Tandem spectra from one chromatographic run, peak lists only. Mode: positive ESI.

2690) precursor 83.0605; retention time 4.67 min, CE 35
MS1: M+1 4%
strong (>30%): 50.879 52.080 55.681 66.023 66.269 68.438 72.235 83.061

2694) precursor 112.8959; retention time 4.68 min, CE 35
strong (>30%): 112.896
medium (5-30%): 53.973 56.889 84.081 95.024 107.946

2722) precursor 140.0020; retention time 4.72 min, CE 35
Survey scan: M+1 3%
strong (>30%): 59.411 76.848 86.078 92.650 100.017 119.324

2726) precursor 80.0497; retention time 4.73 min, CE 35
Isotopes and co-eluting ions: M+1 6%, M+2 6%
strong (>30%): 80.050
weak (<5%): 53.039

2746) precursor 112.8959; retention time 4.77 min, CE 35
strong (>30%): 112.896
medium (5-30%): 86.051 95.024

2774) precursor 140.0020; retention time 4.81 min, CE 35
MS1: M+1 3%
strong (>30%): 69.034 93.070 96.961

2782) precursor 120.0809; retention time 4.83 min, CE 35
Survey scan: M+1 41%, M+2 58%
strong (>30%): 103.054 120.081
medium (5-30%): 52.924 57.908 77.039 81.103 103.038

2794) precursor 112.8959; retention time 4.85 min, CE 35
strong (>30%): 112.896
medium (5-30%): 62.020

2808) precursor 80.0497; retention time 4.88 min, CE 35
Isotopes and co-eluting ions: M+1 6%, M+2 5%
strong (>30%): 80.050
weak (<5%): 53.039

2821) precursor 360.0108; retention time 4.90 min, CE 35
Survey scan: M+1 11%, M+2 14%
strong (>30%): 112.896 116.053 360.013
medium (5-30%): 65.096 67.068 247.043 267.761 276.084

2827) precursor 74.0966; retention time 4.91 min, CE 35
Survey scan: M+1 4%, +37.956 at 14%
strong (>30%): 74.097
weak (<5%): 66.939

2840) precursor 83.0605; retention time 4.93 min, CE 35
strong (>30%): 59.175 69.748 71.753 83.061

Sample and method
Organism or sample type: Vibrio cholerae
Mass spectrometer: Thermo Fusion Orbitrap
Study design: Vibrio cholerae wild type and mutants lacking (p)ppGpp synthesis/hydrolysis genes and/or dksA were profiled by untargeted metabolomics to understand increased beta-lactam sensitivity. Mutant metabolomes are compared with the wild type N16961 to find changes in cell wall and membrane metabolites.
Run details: material: bacterial cells; genotype: wild type; method: hilic pos; strain: N16961 background
Project: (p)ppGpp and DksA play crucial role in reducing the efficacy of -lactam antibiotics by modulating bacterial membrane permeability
